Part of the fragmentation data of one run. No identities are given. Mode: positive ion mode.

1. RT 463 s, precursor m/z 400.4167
400.4145 100 / 398.4041 8 / 398.2845 7 / 398.2567 7 / 397.2921 8 / 393.1459 7 / 383.4017 8 / 382.4020 16 / 374.8416 8 / 364.3928 9 / 358.3926 9 / 358.1854 8 / 352.3969 9 / 320.2134 8 / 312.2845 8 / 232.0875 8 / 146.0414 9 / 75.9838 8

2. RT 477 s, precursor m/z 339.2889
339.2875 100 / 337.3639 3 / 337.2028 7 / 337.1041 6 / 329.2039 7 / 293.2669 7 / 273.2571 8 / 265.0913 6 / 255.8575 6 / 244.0749 1 / 208.1307 7 / 187.9067 5 / 128.9538 5

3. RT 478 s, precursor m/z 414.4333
414.4293 100 / 405.9306 2 / 397.4201 5 / 396.4214 21 / 380.4067 2 / 375.2309 2 / 373.6982 2 / 372.2722 2 / 367.4077 3 / 366.4142 4 / 357.2458 2 / 352.3942 2 / 296.6847 2 / 235.1812 2 / 184.8933 2 / 181.0037 2 / 133.0789 2 / 107.0848 2

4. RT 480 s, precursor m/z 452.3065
452.3018 100 / 449.8297 12 / 449.2878 8 / 441.8132 10 / 438.3496 8 / 430.3076 11 / 382.3000 13 / 381.2911 9 / 339.2157 9 / 321.9358 9 / 307.7064 9 / 301.2181 9 / 272.1973 10 / 265.1656 9 / 263.1796 8 / 225.2623 8 / 201.1558 9 / 175.0638 9

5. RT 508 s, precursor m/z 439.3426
439.3392 100 / 437.3558 8 / 437.3125 9 / 437.2306 31 / 425.3807 8 / 423.9699 14 / 423.3636 8 / 396.4033 10 / 379.3054 11 / 377.3545 8 / 315.2413 8 / 275.1058 9 / 243.9164 8 / 193.1534 10 / 184.1365 8 / 167.0194 7 / 123.1183 9 / 113.0939 9

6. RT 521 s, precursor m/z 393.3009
393.2966 100 / 391.1992 6 / 349.4338 7 / 347.0273 8 / 331.1530 6 / 311.1829 10 / 310.0009 8 / 283.2389 6 / 270.9832 10 / 199.1372 6 / 189.1691 6 / 168.0342 13 / 167.0311 14 / 159.1189 8 / 150.8813 6 / 150.0258 6 / 149.0226 21 / 145.1122 8

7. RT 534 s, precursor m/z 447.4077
447.4053 58 / 444.9579 20 / 400.9024 23 / 371.3630 30 / 315.0036 20 / 314.3146 25 / 313.3101 100 / 256.2740 48 / 255.2664 58 / 229.1591 23 / 197.2224 44 / 171.1729 18 / 155.1810 21 / 141.1649 43 / 140.1520 20 / 128.1527 20 / 113.1340 22 / 105.9879 22

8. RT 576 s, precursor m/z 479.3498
479.3430 100 / 477.5381 9 / 477.3106 5 / 477.2741 6 / 477.2281 12 / 477.1555 4 / 476.7860 4 / 468.3414 6 / 453.9737 5 / 435.3586 4 / 431.3690 4 / 407.9658 5 / 401.2567 4 / 321.1363 4 / 270.3138 5 / 268.2955 5 / 246.1028 6 / 217.0790 4

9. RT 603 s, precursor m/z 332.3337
332.3312 100 / 314.1987 18 / 312.6942 21 / 311.7307 23 / 291.0387 18 / 290.2211 23 / 257.0812 23 / 240.2738 32 / 240.0527 18 / 239.9325 18 / 237.9851 18 / 231.1063 19 / 211.9754 21 / 203.0543 26 / 202.0827 24 / 174.1592 23 / 171.0372 19 / 109.0377 18

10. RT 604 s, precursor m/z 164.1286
164.1300 100 / 162.1322 15 / 162.1100 22 / 143.9947 10 / 125.9859 49 / 120.0963 16 / 120.0723 17 / 106.0514 11 / 103.9591 17

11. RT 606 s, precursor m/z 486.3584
486.3530 100 / 484.3602 11 / 483.4933 9 / 483.3490 11 / 483.2658 11 / 444.5088 8 / 438.7332 9 / 420.9183 8 / 418.7932 9 / 417.3614 9 / 397.4312 10 / 361.9203 11 / 285.9886 9 / 281.9341 10 / 269.9019 8 / 226.8183 13 / 214.0085 11 / 121.9683 9

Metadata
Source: Homo sapiens
MS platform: maXis
Preparation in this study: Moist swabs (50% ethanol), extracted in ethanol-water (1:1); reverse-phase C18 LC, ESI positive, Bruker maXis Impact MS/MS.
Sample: method: electrospray ionization (positive), C18 reverse phase, maXis Impact; extract: ethanol-water (1:1); clinical group: healthy; material: skin swab
Project: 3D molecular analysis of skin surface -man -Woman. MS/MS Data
